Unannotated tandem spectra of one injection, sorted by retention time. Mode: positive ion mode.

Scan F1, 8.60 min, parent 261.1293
• [111.0590, 81]
• [177.9931, 67]
• [228.0352, 73]
• [236.9571, 67]
• [244.8994, 74]
• [246.0720, 73]
• [259.0554, 71]
• [259.1193, 70]
• [261.1301, 999]

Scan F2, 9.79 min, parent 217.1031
• [116.9726, 75]
• [128.9479, 50]
• [135.1208, 70]
• [141.9513, 54]
• [152.1346, 66]
• [153.1181, 57]
• [154.0480, 61]
• [156.8845, 57]
• [170.1441, 50]
• [174.9861, 54]
• [195.0363, 57]
• [197.1125, 53]
• [198.1445, 143]
• [200.1310, 53]
• [202.0867, 52]
• [207.9026, 61]
• [215.1327, 50]
• [217.1025, 999]

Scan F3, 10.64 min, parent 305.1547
• [105.9225, 70]
• [109.1005, 89]
• [129.0285, 96]
• [148.9390, 72]
• [158.9840, 67]
• [163.0221, 87]
• [185.9482, 94]
• [217.8638, 83]
• [245.8968, 105]
• [262.8496, 67]
• [265.8526, 67]
• [265.9036, 105]
• [280.8703, 70]
• [286.9122, 81]
• [305.1571, 999]

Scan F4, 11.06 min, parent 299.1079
• [109.1003, 61]
• [129.0712, 63]
• [150.1434, 65]
• [192.1156, 56]
• [194.9286, 57]
• [209.8825, 60]
• [222.2062, 64]
• [226.0050, 71]
• [243.9846, 76]
• [248.9307, 65]
• [256.9165, 72]
• [257.2484, 104]
• [257.9799, 61]
• [260.9583, 63]
• [271.1680, 57]
• [278.9115, 67]
• [283.1790, 71]
• [299.1095, 999]

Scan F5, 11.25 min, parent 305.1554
• [64.9237, 65]
• [188.1278, 60]
• [190.8676, 81]
• [213.1734, 94]
• [216.1799, 60]
• [223.1443, 68]
• [226.9001, 91]
• [230.7599, 75]
• [246.2558, 94]
• [262.1134, 67]
• [263.8971, 122]
• [264.9113, 83]
• [275.0355, 62]
• [275.9241, 64]
• [280.8622, 68]
• [281.9172, 70]
• [303.1175, 78]
• [305.1548, 999]

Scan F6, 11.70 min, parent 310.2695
• [139.0741, 44]
• [155.8255, 53]
• [169.9507, 46]
• [203.1705, 56]
• [209.1430, 46]
• [213.8174, 59]
• [216.8753, 44]
• [220.9420, 43]
• [225.9072, 44]
• [243.9110, 50]
• [250.8762, 47]
• [257.8819, 49]
• [266.9837, 45]
• [273.1030, 55]
• [283.7062, 44]
• [293.3206, 57]
• [293.9583, 64]
• [310.2722, 999]

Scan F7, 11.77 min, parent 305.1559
• [94.9362, 75]
• [95.0973, 76]
• [113.9660, 62]
• [152.8700, 52]
• [160.9723, 73]
• [176.0731, 54]
• [239.9073, 49]
• [258.0246, 65]
• [279.7862, 58]
• [280.8492, 55]
• [281.9142, 52]
• [289.2193, 65]
• [299.2253, 72]
• [303.1580, 73]
• [305.1552, 999]

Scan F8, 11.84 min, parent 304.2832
• [57.9882, 31]
• [98.1060, 30]
• [122.0844, 47]
• [135.8327, 33]
• [143.8603, 32]
• [166.8536, 33]
• [199.9207, 35]
• [229.0768, 30]
• [235.9464, 37]
• [237.2303, 36]
• [237.8868, 31]
• [243.8729, 31]
• [245.9882, 32]
• [250.0032, 33]
• [255.8961, 30]
• [256.2615, 156]
• [287.2130, 33]
• [304.2827, 999]

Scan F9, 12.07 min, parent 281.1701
• [133.0886, 66]
• [136.9017, 58]
• [145.9541, 52]
• [171.0597, 175]
• [198.9031, 58]
• [199.1642, 52]
• [204.2380, 53]
• [215.9206, 48]
• [220.9354, 53]
• [225.1055, 48]
• [233.9320, 66]
• [239.1714, 55]
• [241.9126, 51]
• [251.0804, 47]
• [255.7346, 71]
• [279.1505, 56]
• [279.1910, 94]
• [281.1717, 999]

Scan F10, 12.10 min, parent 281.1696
• [119.0835, 46]
• [123.0670, 48]
• [133.0885, 56]
• [167.8988, 66]
• [169.0640, 56]
• [171.0603, 185]
• [191.1872, 45]
• [192.9110, 44]
• [193.9186, 47]
• [201.9207, 45]
• [225.1132, 118]
• [231.9381, 49]
• [242.8917, 59]
• [245.1053, 42]
• [251.9041, 44]
• [265.2587, 49]
• [279.0840, 57]
• [281.1714, 999]

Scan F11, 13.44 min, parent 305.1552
• [97.1030, 67]
• [115.0565, 51]
• [120.0605, 46]
• [149.0310, 47]
• [199.1275, 46]
• [203.1271, 43]
• [233.0152, 53]
• [247.1127, 57]
• [249.1795, 247]
• [262.8513, 43]
• [263.1266, 63]
• [263.8648, 44]
• [269.9665, 46]
• [279.8962, 42]
• [280.8327, 43]
• [280.8701, 36]
• [302.1728, 46]
• [305.1559, 999]

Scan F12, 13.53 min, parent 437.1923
• [148.9705, 70]
• [155.0535, 57]
• [186.1327, 50]
• [304.8050, 61]
• [305.1560, 57]
• [315.3009, 55]
• [318.0138, 55]
• [342.8502, 55]
• [352.4130, 54]
• [357.3571, 113]
• [371.0470, 51]
• [384.3096, 54]
• [391.7312, 53]
• [397.2298, 51]
• [419.3468, 96]
• [421.3565, 96]
• [434.9610, 55]
• [437.1931, 999]

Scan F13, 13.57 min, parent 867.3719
• [311.0672, 35]
• [329.1046, 31]
• [340.0735, 37]
• [396.4607, 40]
• [405.3714, 34]
• [443.9900, 31]
• [453.1660, 999]
• [454.1719, 316]
• [455.1662, 138]
• [457.1753, 39]
• [636.2772, 36]
• [821.7434, 36]
• [839.0179, 31]

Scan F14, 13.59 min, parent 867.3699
• [129.8524, 32]
• [152.8774, 37]
• [186.1622, 32]
• [202.7727, 32]
• [258.1174, 38]
• [277.0763, 32]
• [349.0911, 38]
• [368.2032, 36]
• [437.1886, 47]
• [445.4624, 38]
• [452.4666, 32]
• [453.0745, 35]
• [453.1654, 999]
• [454.1714, 281]
• [455.1674, 134]
• [456.1739, 32]
• [608.0745, 32]
• [651.8176, 32]

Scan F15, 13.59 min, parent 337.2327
• [100.9371, 78]
• [105.0698, 82]
• [122.0540, 145]
• [127.9925, 86]
• [128.9739, 69]
• [141.9542, 92]
• [155.8075, 98]
• [174.9577, 90]
• [226.0349, 80]
• [226.1007, 109]
• [236.0846, 84]
• [239.1599, 368]
• [268.3110, 80]
• [271.1188, 80]
• [273.0952, 75]
• [297.0945, 75]
• [305.1485, 78]
• [337.2335, 999]

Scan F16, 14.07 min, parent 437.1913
• [91.0614, 90]
• [189.0987, 108]
• [263.8022, 106]
• [302.8795, 94]
• [323.1846, 96]
• [330.1163, 102]
• [339.3617, 118]
• [358.3599, 116]
• [361.3085, 100]
• [375.1836, 94]
• [416.7992, 100]
• [418.2185, 90]
• [419.3263, 90]
• [419.4016, 94]
• [421.3533, 271]
• [422.3682, 90]
• [431.0926, 88]
• [437.1913, 999]

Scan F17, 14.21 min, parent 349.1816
• [96.9384, 79]
• [156.9973, 68]
• [185.9288, 63]
• [199.1753, 75]
• [225.1654, 75]
• [255.8744, 65]
• [276.8747, 90]
• [283.8593, 90]
• [296.9373, 79]
• [311.3156, 90]
• [341.7634, 68]
• [347.1750, 68]
• [349.1824, 999]

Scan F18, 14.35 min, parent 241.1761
• [97.9700, 73]
• [133.0931, 88]
• [134.8855, 100]
• [137.1324, 73]
• [156.8892, 45]
• [176.9327, 73]
• [177.1181, 75]
• [197.0967, 68]
• [208.1793, 82]
• [220.0665, 65]
• [223.0944, 73]
• [224.2046, 67]
• [225.1384, 75]
• [227.1557, 85]
• [230.0083, 67]
• [239.1587, 282]
• [241.1772, 999]

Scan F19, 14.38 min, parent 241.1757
• [133.0837, 136]
• [145.1639, 39]
• [161.1339, 39]
• [179.9527, 46]
• [180.1129, 62]
• [216.1656, 53]
• [220.9055, 55]
• [221.1600, 60]
• [227.0893, 44]
• [239.1579, 153]
• [241.1753, 999]

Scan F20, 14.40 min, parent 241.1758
• [73.0639, 36]
• [90.8979, 45]
• [130.9593, 34]
• [139.0197, 39]
• [141.9541, 40]
• [165.1044, 43]
• [177.1098, 36]
• [181.0891, 41]
• [202.0788, 39]
• [202.8916, 38]
• [211.9230, 69]
• [221.1510, 55]
• [230.8901, 41]
• [239.1560, 144]
• [239.2325, 38]
• [241.1756, 999]

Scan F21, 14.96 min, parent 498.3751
• [98.0962, 89]
• [104.1077, 96]
• [136.8856, 93]
• [144.1087, 84]
• [151.0368, 159]
• [165.0549, 388]
• [166.0756, 84]
• [184.0737, 80]
• [236.1486, 317]
• [237.1493, 88]
• [251.1028, 89]
• [297.0750, 255]
• [307.9650, 86]
• [315.0876, 999]
• [316.0916, 162]
• [316.1321, 84]
• [496.4112, 86]
• [498.3784, 489]

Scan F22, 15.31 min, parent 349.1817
• [132.0848, 77]
• [187.1088, 52]
• [218.9049, 69]
• [248.0966, 69]
• [279.2444, 65]
• [307.3748, 74]
• [311.0321, 52]
• [323.1668, 60]
• [329.0902, 52]
• [347.0532, 56]
• [347.1917, 58]
• [347.2460, 93]
• [349.1821, 999]

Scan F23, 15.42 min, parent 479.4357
• [209.1108, 60]
• [226.1498, 55]
• [227.1708, 60]
• [275.2939, 60]
• [321.3253, 298]
• [322.3431, 83]
• [337.1288, 67]
• [337.8711, 64]
• [375.2568, 56]
• [421.1573, 61]
• [421.3688, 229]
• [422.3534, 89]
• [431.4728, 61]
• [459.4145, 74]
• [461.4284, 468]
• [462.4312, 240]
• [463.4334, 89]
• [479.4363, 999]

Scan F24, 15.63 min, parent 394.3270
• [125.0624, 52]
• [149.0217, 52]
• [155.1032, 49]
• [172.1135, 48]
• [174.0774, 50]
• [261.8407, 58]
• [278.1914, 52]
• [341.0251, 60]
• [347.9626, 56]
• [348.1816, 52]
• [349.1851, 47]
• [351.1143, 51]
• [351.1590, 53]
• [377.3537, 46]
• [380.0301, 47]
• [382.1632, 51]
• [392.3113, 122]
• [394.3287, 999]

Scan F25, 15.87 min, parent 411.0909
• [123.1134, 62]
• [158.9738, 98]
• [170.0333, 61]
• [203.1785, 89]
• [238.9530, 71]
• [255.1621, 64]
• [271.0668, 71]
• [312.1914, 64]
• [316.1602, 89]
• [318.2942, 71]
• [352.1215, 67]
• [369.8669, 79]
• [373.8893, 69]
• [398.8816, 81]
• [406.0246, 72]
• [409.1788, 87]
• [409.3893, 106]
• [411.0908, 999]

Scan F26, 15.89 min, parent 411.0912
• [122.0977, 41]
• [135.1263, 42]
• [144.1113, 49]
• [151.1308, 39]
• [177.1317, 50]
• [193.0193, 42]
• [207.2475, 38]
• [220.2088, 38]
• [229.2729, 39]
• [283.7060, 46]
• [338.1974, 52]
• [352.0886, 42]
• [371.1686, 60]
• [382.9537, 40]
• [406.8440, 42]
• [408.2945, 41]
• [409.3742, 38]
• [411.0932, 999]

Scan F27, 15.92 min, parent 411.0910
• [79.8925, 26]
• [114.1258, 38]
• [137.1373, 30]
• [217.1977, 31]
• [235.0682, 26]
• [237.2367, 44]
• [271.0018, 37]
• [328.8813, 39]
• [337.1989, 26]
• [343.0682, 30]
• [352.2305, 30]
• [366.9533, 29]
• [369.1828, 27]
• [405.2037, 30]
• [409.1762, 28]
• [409.2562, 28]
• [409.3715, 37]
• [411.0929, 999]

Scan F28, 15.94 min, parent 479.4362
• [125.1090, 71]
• [223.0441, 55]
• [225.1401, 121]
• [281.9551, 62]
• [295.1671, 70]
• [313.2123, 60]
• [321.3232, 72]
• [403.2306, 55]
• [418.4143, 56]
• [420.7789, 60]
• [421.3617, 175]
• [422.3631, 93]
• [423.3617, 55]
• [459.4167, 65]
• [461.4275, 420]
• [462.4269, 235]
• [463.4326, 53]
• [479.4395, 999]

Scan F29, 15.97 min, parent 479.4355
• [131.8472, 79]
• [157.0252, 71]
• [193.1492, 63]
• [197.0076, 71]
• [199.1309, 72]
• [215.9235, 69]
• [303.2298, 66]
• [321.3199, 107]
• [396.6790, 73]
• [400.1233, 66]
• [421.3671, 285]
• [422.3536, 65]
• [427.1927, 71]
• [459.4192, 91]
• [461.4258, 433]
• [462.4300, 202]
• [477.4059, 79]
• [479.4370, 999]

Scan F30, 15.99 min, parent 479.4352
• [166.0757, 77]
• [175.1558, 70]
• [225.1438, 96]
• [226.1367, 69]
• [297.0955, 73]
• [321.3289, 140]
• [366.3163, 81]
• [420.9710, 70]
• [421.3531, 206]
• [422.3669, 85]
• [461.4298, 355]
• [461.4884, 71]
• [462.4313, 239]
• [463.4329, 93]
• [464.4330, 96]
• [476.2138, 66]
• [477.3853, 67]
• [479.4397, 999]

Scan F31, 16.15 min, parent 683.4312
• [112.9592, 42]
• [155.0807, 44]
• [224.9713, 41]
• [266.9310, 46]
• [283.2197, 43]
• [341.8192, 43]
• [347.8175, 48]
• [413.0169, 59]
• [566.8511, 41]
• [618.4706, 43]
• [639.9626, 41]
• [641.3076, 46]
• [660.2251, 65]
• [666.4761, 43]
• [668.4998, 44]
• [668.6182, 49]
• [677.4994, 49]
• [683.4324, 999]

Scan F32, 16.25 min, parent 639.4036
• [158.9536, 67]
• [183.0983, 55]
• [215.0874, 72]
• [227.9722, 52]
• [239.9939, 60]
• [288.9320, 57]
• [298.9227, 52]
• [303.1390, 69]
• [304.9749, 73]
• [331.1040, 55]
• [375.1986, 63]
• [509.0750, 55]
• [552.2839, 65]
• [553.2971, 44]
• [571.2326, 78]
• [592.8344, 54]
• [599.3118, 52]
• [639.4053, 999]

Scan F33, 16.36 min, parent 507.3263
• [111.1321, 42]
• [156.0805, 45]
• [173.0512, 40]
• [198.1087, 39]
• [233.0844, 51]
• [243.1182, 44]
• [371.1641, 40]
• [381.1851, 56]
• [386.9774, 38]
• [395.7656, 40]
• [399.7947, 59]
• [422.2109, 52]
• [438.2469, 40]
• [469.3409, 47]
• [471.3546, 42]
• [490.3299, 44]
• [505.4522, 40]
• [507.3254, 999]

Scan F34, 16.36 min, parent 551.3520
• [127.0482, 71]
• [186.0884, 106]
• [215.0866, 83]
• [229.1028, 65]
• [271.1592, 71]
• [287.1373, 80]
• [294.9296, 60]
• [299.2176, 62]
• [314.2471, 67]
• [359.1353, 59]
• [443.2795, 83]
• [465.2430, 59]
• [491.4412, 82]
• [503.6719, 62]
• [537.3144, 65]
• [537.5128, 89]
• [548.7282, 60]
• [551.3497, 999]

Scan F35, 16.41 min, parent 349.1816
• [103.9393, 49]
• [108.0434, 41]
• [150.0907, 48]
• [165.1115, 176]
• [176.0532, 44]
• [183.1237, 34]
• [193.0974, 41]
• [194.1152, 71]
• [204.1197, 44]
• [212.1536, 34]
• [242.2453, 40]
• [277.2671, 50]
• [285.0260, 37]
• [299.1104, 35]
• [315.3237, 40]
• [317.7706, 42]
• [328.0997, 40]
• [349.1831, 999]

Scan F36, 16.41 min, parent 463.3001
• [188.0748, 84]
• [215.0887, 84]
• [239.1605, 57]
• [243.0607, 71]
• [272.1704, 71]
• [327.7068, 62]
• [331.0952, 60]
• [368.3280, 62]
• [377.1813, 60]
• [393.2036, 102]
• [394.2109, 62]
• [410.0795, 59]
• [418.9048, 81]
• [423.8647, 60]
• [427.2603, 72]
• [430.2853, 66]
• [461.3191, 60]
• [463.3043, 999]

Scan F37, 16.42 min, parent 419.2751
• [127.1549, 84]
• [139.1707, 93]
• [149.0251, 86]
• [165.1082, 91]
• [171.0531, 76]
• [185.0843, 86]
• [187.0662, 76]
• [194.1027, 78]
• [240.0478, 78]
• [253.9948, 93]
• [285.0697, 93]
• [311.1425, 105]
• [312.9250, 101]
• [349.1863, 88]
• [356.8600, 97]
• [388.1213, 107]
• [416.3018, 84]
• [419.2764, 999]

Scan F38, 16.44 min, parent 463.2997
• [103.9575, 75]
• [111.0429, 66]
• [144.0352, 74]
• [144.9563, 71]
• [169.0882, 59]
• [171.0635, 59]
• [173.0759, 68]
• [183.0994, 60]
• [226.9530, 71]
• [274.1374, 66]
• [311.1497, 78]
• [337.1600, 65]
• [338.1655, 60]
• [393.2234, 60]
• [394.1673, 63]
• [402.2336, 65]
• [422.2230, 62]
• [463.3045, 999]

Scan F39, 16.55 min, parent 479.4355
• [109.1004, 41]
• [135.0847, 43]
• [162.0707, 49]
• [167.1316, 42]
• [225.1420, 139]
• [270.1047, 44]
• [321.3285, 66]
• [380.2398, 49]
• [421.3549, 102]
• [422.3691, 56]
• [423.3654, 68]
• [442.3021, 47]
• [461.4261, 393]
• [462.4293, 165]
• [463.4261, 50]
• [477.2438, 66]
• [477.4224, 65]
• [479.4368, 999]

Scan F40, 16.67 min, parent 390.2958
• [178.8945, 270]
• [220.9265, 314]
• [223.0141, 262]
• [226.9367, 314]
• [253.9489, 306]
• [254.0599, 379]
• [254.9490, 335]
• [294.7632, 306]
• [309.2687, 343]
• [329.2447, 175]
• [331.3069, 379]
• [352.1325, 335]
• [369.2125, 335]
• [374.2471, 365]
• [388.2954, 292]
• [390.2980, 999]

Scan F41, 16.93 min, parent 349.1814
• [60.0368, 41]
• [118.9771, 37]
• [140.9933, 44]
• [151.0767, 53]
• [199.1709, 48]
• [207.0151, 42]
• [251.1436, 54]
• [276.2293, 31]
• [277.2425, 41]
• [306.1616, 35]
• [309.2044, 99]
• [310.1621, 31]
• [310.2042, 117]
• [320.0686, 48]
• [323.2312, 35]
• [333.7461, 43]
• [347.2691, 36]
• [349.1812, 999]

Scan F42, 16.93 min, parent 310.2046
• [50.9399, 161]
• [69.0530, 167]
• [91.1127, 149]
• [151.0376, 121]
• [165.0536, 267]
• [192.0193, 197]
• [209.0101, 115]
• [221.1538, 495]
• [223.1569, 127]
• [236.0361, 118]
• [240.1668, 118]
• [251.1499, 140]
• [252.1002, 118]
• [266.7554, 155]
• [292.2878, 155]
• [299.8941, 164]
• [308.1674, 155]
• [310.2076, 999]

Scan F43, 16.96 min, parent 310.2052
• [69.9325, 289]
• [137.1327, 223]
• [151.0382, 277]
• [165.0596, 337]
• [165.1844, 259]
• [175.8890, 271]
• [221.0189, 271]
• [221.1485, 277]
• [241.9256, 283]
• [242.8707, 247]
• [250.1925, 223]
• [280.1737, 223]
• [285.9230, 283]
• [286.8526, 325]
• [294.8393, 265]
• [308.1610, 241]
• [308.1855, 223]
• [310.2041, 999]

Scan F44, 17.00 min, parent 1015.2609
• [103.0055, 70]
• [142.8476, 81]
• [173.0200, 433]
• [174.0215, 71]
• [187.0343, 999]
• [188.0393, 194]
• [205.0430, 126]
• [294.9347, 77]
• [337.0627, 248]
• [338.0624, 68]
• [355.0683, 93]
• [357.1331, 68]
• [378.3017, 70]
• [461.0139, 71]
• [519.1265, 746]
• [520.1275, 484]
• [969.5340, 65]
• [1012.7667, 70]

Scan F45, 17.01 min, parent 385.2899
• [101.0454, 65]
• [147.9473, 98]
• [159.0795, 65]
• [173.0732, 63]
• [315.8981, 83]
• [324.6968, 76]
• [342.9059, 71]
• [348.9360, 94]
• [365.7375, 74]
• [370.0742, 71]
• [383.1950, 71]
• [383.2963, 81]
• [383.3314, 60]
• [383.6939, 58]
• [385.2944, 999]

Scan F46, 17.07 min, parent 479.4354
• [198.1516, 85]
• [213.0463, 74]
• [218.1076, 84]
• [225.1394, 74]
• [280.1031, 85]
• [311.2567, 84]
• [337.6772, 78]
• [423.3681, 153]
• [433.2856, 96]
• [460.2700, 82]
• [461.4246, 458]
• [462.4253, 167]
• [463.4267, 142]
• [464.3826, 80]
• [471.3524, 87]
• [476.7780, 82]
• [477.4236, 91]
• [479.4404, 999]

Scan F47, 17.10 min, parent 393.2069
• [121.9128, 76]
• [154.9692, 64]
• [160.1177, 64]
• [189.8083, 65]
• [205.8884, 55]
• [206.1455, 61]
• [226.9429, 82]
• [247.1789, 54]
• [247.8709, 58]
• [276.1932, 85]
• [277.2226, 85]
• [278.7956, 54]
• [317.3044, 69]
• [335.1038, 68]
• [342.9940, 62]
• [373.1125, 64]
• [391.2744, 69]
• [393.2071, 999]

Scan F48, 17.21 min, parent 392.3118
• [108.0403, 223]
• [149.0172, 236]
• [164.1057, 204]
• [179.0963, 236]
• [220.1699, 227]
• [221.1703, 527]
• [222.1794, 204]
• [226.9512, 191]
• [244.0427, 200]
• [276.1928, 331]
• [288.3056, 200]
• [290.2046, 236]
• [296.0211, 259]
• [341.2991, 218]
• [349.1826, 177]
• [374.3045, 200]
• [390.2734, 200]
• [392.3068, 999]

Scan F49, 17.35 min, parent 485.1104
• [129.0577, 27]
• [158.9663, 20]
• [162.1489, 20]
• [291.0301, 23]
• [340.6534, 26]
• [345.9304, 27]
• [355.1868, 21]
• [392.2038, 22]
• [399.2393, 28]
• [442.8498, 21]
• [445.2026, 22]
• [447.3680, 24]
• [481.7930, 23]
• [482.2786, 22]
• [482.8050, 30]
• [483.2664, 23]
• [483.5202, 25]
• [485.1115, 999]

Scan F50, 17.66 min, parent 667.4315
• [128.0719, 64]
• [205.7860, 83]
• [245.1527, 71]
• [263.2503, 66]
• [311.2990, 69]
• [338.0987, 75]
• [461.8223, 89]
• [503.0591, 85]
• [599.2538, 67]
• [599.4465, 999]
• [599.5427, 74]
• [600.4543, 289]
• [601.4489, 184]
• [621.4356, 204]
• [637.4136, 69]
• [663.9136, 67]
• [665.4666, 99]
• [667.4279, 107]

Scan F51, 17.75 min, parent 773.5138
• [145.0470, 67]
• [157.1201, 60]
• [158.9617, 58]
• [162.8369, 68]
• [226.9514, 155]
• [233.1134, 65]
• [362.9326, 94]
• [435.8300, 68]
• [495.2920, 361]
• [496.2927, 104]
• [498.9043, 60]
• [521.3090, 80]
• [554.1067, 59]
• [567.9212, 63]
• [599.4473, 75]
• [771.5002, 91]
• [771.7292, 63]
• [773.5203, 999]

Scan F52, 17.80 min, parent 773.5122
• [158.9554, 49]
• [226.9499, 67]
• [341.2235, 41]
• [362.9246, 56]
• [411.9338, 47]
• [420.8769, 41]
• [430.9277, 54]
• [495.2935, 130]
• [498.3110, 41]
• [498.8992, 59]
• [519.2880, 119]
• [519.4614, 42]
• [526.9595, 40]
• [566.8935, 69]
• [588.2263, 42]
• [634.8754, 62]
• [643.0531, 53]
• [773.5139, 999]

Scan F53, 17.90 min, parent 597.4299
• [108.9714, 61]
• [125.1065, 65]
• [147.0766, 66]
• [156.9349, 70]
• [226.9495, 123]
• [299.0738, 91]
• [361.2511, 60]
• [435.3770, 124]
• [472.9171, 61]
• [526.2912, 68]
• [594.6040, 75]
• [597.4295, 999]

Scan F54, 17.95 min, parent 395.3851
• [95.0860, 45]
• [109.0986, 90]
• [121.0991, 48]
• [125.0959, 49]
• [153.1636, 45]
• [185.0078, 51]
• [193.0774, 57]
• [228.2855, 56]
• [241.0656, 48]
• [257.0258, 58]
• [257.3227, 50]
• [265.9503, 56]
• [335.1589, 45]
• [336.7933, 50]
• [377.3648, 49]
• [390.8263, 56]
• [393.2083, 999]
• [393.7513, 46]

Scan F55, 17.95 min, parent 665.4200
• [132.9786, 109]
• [226.9493, 79]
• [233.1740, 71]
• [251.1503, 96]
• [362.9264, 91]
• [402.7036, 77]
• [487.2704, 69]
• [496.2831, 76]
• [592.2789, 71]
• [597.4302, 999]
• [598.4333, 388]
• [599.4358, 226]
• [601.0395, 72]
• [626.9694, 83]
• [628.8872, 71]
• [645.5797, 81]
• [648.6023, 71]
• [662.4730, 71]

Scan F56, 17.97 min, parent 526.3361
• [184.8877, 93]
• [205.1131, 83]
• [226.1858, 128]
• [244.9070, 83]
• [263.1183, 81]
• [283.2073, 93]
• [298.2809, 85]
• [306.9050, 93]
• [311.2298, 85]
• [433.1630, 106]
• [456.9684, 106]
• [473.1059, 97]
• [490.2767, 97]
• [490.3164, 87]
• [502.1586, 79]
• [524.3463, 126]
• [524.3828, 178]
• [526.3369, 999]

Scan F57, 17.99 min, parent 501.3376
• [158.9559, 59]
• [188.1588, 77]
• [210.1198, 67]
• [226.9516, 254]
• [309.2905, 61]
• [333.1979, 71]
• [362.9227, 56]
• [389.0028, 73]
• [393.0921, 64]
• [395.2378, 74]
• [420.0897, 59]
• [437.2270, 57]
• [447.3690, 66]
• [449.3118, 96]
• [493.3434, 71]
• [499.3738, 76]
• [499.4428, 66]
• [501.3348, 999]

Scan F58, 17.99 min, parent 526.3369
• [49.0654, 90]
• [136.1021, 102]
• [172.9659, 90]
• [173.0827, 106]
• [175.0321, 84]
• [184.8839, 86]
• [213.0031, 78]
• [226.9459, 80]
• [256.9557, 82]
• [261.0653, 90]
• [301.1472, 90]
• [347.1799, 127]
• [427.0532, 78]
• [469.3290, 80]
• [509.4173, 82]
• [523.8259, 90]
• [524.1949, 84]
• [526.3339, 999]

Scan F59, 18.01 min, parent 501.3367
• [122.9417, 69]
• [173.0814, 72]
• [223.1309, 75]
• [226.9485, 311]
• [242.1922, 74]
• [281.9492, 90]
• [294.9476, 71]
• [299.1874, 60]
• [301.0098, 75]
• [362.9367, 86]
• [388.8463, 69]
• [395.2304, 75]
• [437.2651, 101]
• [467.2794, 101]
• [498.3462, 72]
• [498.7922, 61]
• [499.3777, 127]
• [501.3394, 999]

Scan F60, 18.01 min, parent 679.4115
• [96.1195, 85]
• [166.8618, 104]
• [240.2293, 79]
• [256.8699, 88]
• [258.8643, 88]
• [282.9560, 88]
• [307.0932, 88]
• [337.1402, 83]
• [350.8354, 100]
• [371.1622, 102]
• [520.7064, 81]
• [597.4351, 83]
• [598.4364, 100]
• [615.3828, 96]
• [658.6836, 117]
• [677.4453, 229]
• [677.6776, 90]
• [679.4214, 999]

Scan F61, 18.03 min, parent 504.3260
• [226.9503, 95]
• [252.8795, 44]
• [293.1782, 45]
• [299.1925, 46]
• [371.1765, 44]
• [435.1625, 54]
• [437.2390, 79]
• [470.7847, 43]
• [485.3297, 50]
• [487.3775, 59]
• [493.3427, 45]
• [501.2409, 63]
• [501.3406, 345]
• [501.4250, 56]
• [501.8471, 61]
• [502.3471, 193]
• [502.5072, 43]
• [504.3274, 999]

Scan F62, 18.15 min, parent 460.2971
• [179.0683, 78]
• [199.1285, 85]
• [217.1100, 55]
• [226.9466, 65]
• [258.9059, 59]
• [273.3203, 64]
• [281.0508, 51]
• [291.1194, 64]
• [327.8287, 62]
• [376.1762, 65]
• [393.2146, 153]
• [394.2164, 58]
• [415.7732, 59]
• [423.2822, 78]
• [457.3148, 302]
• [458.3090, 183]
• [460.3019, 999]

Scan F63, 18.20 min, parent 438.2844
• [155.1277, 107]
• [156.0089, 109]
• [158.9602, 107]
• [291.1556, 109]
• [329.1874, 129]
• [340.3584, 161]
• [357.3550, 521]
• [357.8022, 119]
• [358.3491, 161]
• [359.3568, 97]
• [368.1348, 103]
• [369.9433, 99]
• [371.1551, 187]
• [387.3235, 111]
• [413.4124, 127]
• [436.3372, 783]
• [436.4345, 290]
• [438.2851, 999]

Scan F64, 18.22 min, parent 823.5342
• [129.9854, 101]
• [158.9613, 103]
• [197.9752, 81]
• [200.1740, 125]
• [206.1483, 81]
• [226.9478, 175]
• [266.9505, 85]
• [310.8355, 92]
• [351.1661, 90]
• [401.9723, 88]
• [482.2127, 85]
• [540.2037, 94]
• [624.8671, 96]
• [685.1934, 99]
• [717.5499, 110]
• [790.6407, 99]
• [820.6213, 88]
• [823.5386, 999]

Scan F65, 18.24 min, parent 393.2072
• [123.0389, 23]
• [151.0041, 22]
• [157.0282, 22]
• [162.8983, 24]
• [168.0262, 27]
• [206.0693, 29]
• [219.7961, 28]
• [254.7375, 21]
• [287.9398, 21]
• [311.1581, 20]
• [325.2115, 138]
• [327.2817, 25]
• [347.3404, 25]
• [361.2800, 21]
• [373.2064, 30]
• [373.3487, 20]
• [390.4262, 19]
• [393.2098, 999]

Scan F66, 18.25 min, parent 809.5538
• [146.1161, 89]
• [158.9721, 79]
• [212.1332, 89]
• [226.9546, 142]
• [238.1488, 103]
• [261.1368, 77]
• [320.8789, 101]
• [325.2112, 85]
• [351.1603, 113]
• [363.2574, 81]
• [365.1034, 101]
• [442.7892, 93]
• [496.3865, 81]
• [537.9210, 140]
• [674.3615, 81]
• [805.5859, 99]
• [806.5277, 121]
• [809.5632, 999]

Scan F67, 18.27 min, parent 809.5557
• [146.9809, 84]
• [147.0871, 84]
• [150.1272, 75]
• [217.0985, 83]
• [226.9492, 88]
• [284.0286, 75]
• [336.9192, 79]
• [430.9250, 129]
• [516.9168, 84]
• [531.4756, 88]
• [562.6248, 73]
• [609.3400, 79]
• [620.3751, 95]
• [631.5491, 88]
• [741.4033, 75]
• [797.5255, 97]
• [806.5384, 108]
• [809.5551, 999]

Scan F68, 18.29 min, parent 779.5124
• [52.0798, 50]
• [129.9933, 67]
• [135.0081, 62]
• [143.0902, 48]
• [160.9651, 61]
• [184.0706, 145]
• [184.1072, 52]
• [226.9759, 75]
• [297.1020, 50]
• [337.1508, 60]
• [469.9406, 50]
• [625.2852, 51]
• [671.6116, 49]
• [694.9075, 49]
• [775.5023, 80]
• [775.5506, 49]
• [776.5381, 59]
• [779.5089, 999]

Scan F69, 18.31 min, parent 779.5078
• [170.1498, 56]
• [184.0711, 92]
• [185.0883, 53]
• [226.9501, 121]
• [243.9503, 64]
• [316.3046, 54]
• [339.2290, 67]
• [499.4164, 72]
• [507.1303, 89]
• [635.8942, 76]
• [710.1938, 59]
• [738.0209, 56]
• [775.5155, 106]
• [776.5380, 181]
• [776.6479, 56]
• [777.4941, 78]
• [777.6068, 73]
• [779.5109, 999]

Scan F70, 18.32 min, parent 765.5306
• [189.1230, 110]
• [226.9501, 178]
• [273.0655, 95]
• [301.2150, 112]
• [313.1480, 91]
• [354.3465, 119]
• [381.1859, 104]
• [387.2485, 93]
• [428.9661, 95]
• [430.9074, 115]
• [481.3554, 98]
• [491.8836, 110]
• [554.5400, 100]
• [566.8876, 136]
• [717.0152, 106]
• [720.9751, 98]
• [763.5274, 110]
• [765.5280, 999]

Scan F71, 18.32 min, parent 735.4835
• [173.0752, 166]
• [226.9480, 136]
• [247.0000, 81]
• [265.9663, 79]
• [294.9350, 79]
• [313.8810, 85]
• [329.2591, 79]
• [374.9939, 90]
• [436.3392, 87]
• [439.2960, 83]
• [455.3264, 81]
• [473.6877, 100]
• [474.3803, 273]
• [715.6941, 88]
• [728.1863, 85]
• [731.5522, 103]
• [732.7223, 144]
• [735.4834, 999]

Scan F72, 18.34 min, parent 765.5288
• [158.9611, 80]
• [215.1343, 71]
• [226.9503, 194]
• [242.9105, 56]
• [287.1870, 62]
• [320.8703, 66]
• [434.2847, 64]
• [455.3047, 62]
• [500.3912, 66]
• [508.3080, 64]
• [544.8447, 60]
• [566.8651, 63]
• [628.6141, 60]
• [634.8973, 86]
• [730.4509, 75]
• [762.6205, 63]
• [763.5805, 63]
• [765.5286, 999]

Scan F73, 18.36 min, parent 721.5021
• [83.0410, 61]
• [128.1567, 64]
• [184.8876, 71]
• [189.0490, 63]
• [226.9479, 63]
• [241.0611, 63]
• [243.9436, 68]
• [371.1719, 65]
• [394.2823, 85]
• [417.9034, 68]
• [447.8984, 83]
• [508.0635, 63]
• [587.5091, 73]
• [609.0845, 63]
• [676.8749, 76]
• [685.4770, 74]
• [719.5137, 113]
• [721.4995, 999]

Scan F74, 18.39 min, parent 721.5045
• [158.9565, 46]
• [217.0959, 78]
• [226.9465, 90]
• [227.1935, 42]
• [273.1895, 48]
• [299.0520, 51]
• [413.3177, 42]
• [488.8716, 47]
• [515.8884, 44]
• [542.8130, 43]
• [596.3695, 45]
• [650.3878, 51]
• [659.4565, 44]
• [685.4305, 91]
• [691.5128, 51]
• [718.6923, 83]
• [719.0765, 49]
• [721.4984, 999]

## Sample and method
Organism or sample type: Peltigera hymenina (lichen)
MS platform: maXis
Material: lichen surface scrape
Method: UHPLC C18, Maxis Q-TOF, positive ESI
Extract: 50:50 acetonitrile/water
Project: Peltigera sp Lichen Average Surface Scrape
